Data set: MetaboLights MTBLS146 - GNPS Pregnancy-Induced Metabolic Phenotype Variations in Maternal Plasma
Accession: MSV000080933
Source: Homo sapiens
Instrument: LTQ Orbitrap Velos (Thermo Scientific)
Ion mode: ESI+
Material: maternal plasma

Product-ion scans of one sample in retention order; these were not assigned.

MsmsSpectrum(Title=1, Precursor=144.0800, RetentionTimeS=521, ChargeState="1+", mz_array=[88.1054, 100.0391, 101.0896, 102.0697, 112.0819, 113.1334, 116.1521, 117.0871, 126.0264, 127.0206], intensity_array=[0.120, 0.086, 0.188, 0.129, 1.000, 0.031, 0.406, 0.282, 0.411, 0.756])

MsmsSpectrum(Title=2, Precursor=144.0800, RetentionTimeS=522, mz_array=[70.0652, 85.0778, 88.1206, 99.0428, 100.0918, 101.0501, 102.1260, 108.9828, 112.1028, 113.0465, 117.1160, 126.1511, 127.1324], intensity_array=[0.037, 0.078, 0.144, 0.404, 0.059, 0.044, 0.224, 0.049, 0.974, 0.083, 0.756, 0.469, 1.000])

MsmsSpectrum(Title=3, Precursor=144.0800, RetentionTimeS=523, mz_array=[84.0954, 99.0641, 101.0227, 102.0524, 115.0858, 126.1070, 127.1135], intensity_array=[0.289, 0.324, 0.032, 0.070, 0.032, 0.118, 1.000])

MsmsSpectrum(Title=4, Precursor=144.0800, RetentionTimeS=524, mz_array=[99.0980, 100.0480, 102.1132, 111.0641, 112.1113, 117.1586, 118.1378, 126.0901, 127.1189], intensity_array=[0.349, 0.033, 0.120, 0.049, 0.415, 0.393, 0.054, 0.100, 1.000])

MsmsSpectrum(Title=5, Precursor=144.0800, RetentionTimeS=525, mz_array=[84.1021, 99.1361, 101.0135, 112.1464, 117.1593, 118.0545, 126.0555, 127.0042], intensity_array=[0.189, 0.222, 0.151, 0.508, 0.566, 0.032, 0.162, 1.000])

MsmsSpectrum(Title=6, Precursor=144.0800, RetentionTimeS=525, mz_array=[88.1099, 97.1322, 99.1316, 100.8499, 110.9501, 118.1290, 127.1042, 131.0172], intensity_array=[0.051, 0.062, 0.269, 0.071, 0.043, 0.073, 1.000, 0.105])

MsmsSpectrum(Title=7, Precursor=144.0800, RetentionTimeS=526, mz_array=[74.0388, 84.0845, 99.0223, 100.9053, 112.1157, 118.0327, 126.1051, 127.0531], intensity_array=[0.035, 0.090, 0.237, 0.094, 0.549, 0.049, 0.188, 1.000])

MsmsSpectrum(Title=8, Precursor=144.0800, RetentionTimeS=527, mz_array=[60.0770, 98.1083, 99.0897, 101.1221, 112.1280, 113.0463, 115.0291, 116.1437, 117.0876, 118.1361, 125.9585, 127.1343], intensity_array=[0.031, 0.405, 0.216, 0.083, 0.388, 0.030, 0.054, 0.161, 0.410, 0.078, 0.142, 1.000])

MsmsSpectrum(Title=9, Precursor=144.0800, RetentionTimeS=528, mz_array=[70.0888, 85.0443, 99.0713, 101.0531, 112.0852, 116.1063, 117.1130, 126.0840, 127.0556], intensity_array=[0.037, 0.061, 0.405, 0.084, 0.536, 0.053, 0.373, 0.186, 1.000])

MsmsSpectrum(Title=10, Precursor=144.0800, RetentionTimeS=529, mz_array=[85.0945, 99.1035, 112.1338, 117.1353, 126.0869, 127.1666], intensity_array=[0.031, 0.410, 0.257, 0.202, 0.130, 1.000])

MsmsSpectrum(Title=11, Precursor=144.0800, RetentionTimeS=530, mz_array=[88.1248, 101.0953, 109.1362, 112.0886, 113.1261, 115.1373, 117.1105, 127.0534], intensity_array=[0.054, 0.037, 0.062, 0.388, 0.038, 0.064, 0.158, 1.000])

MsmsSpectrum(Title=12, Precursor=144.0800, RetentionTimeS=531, mz_array=[99.0464, 112.1305, 117.1568, 127.1643], intensity_array=[0.186, 0.296, 0.097, 1.000])
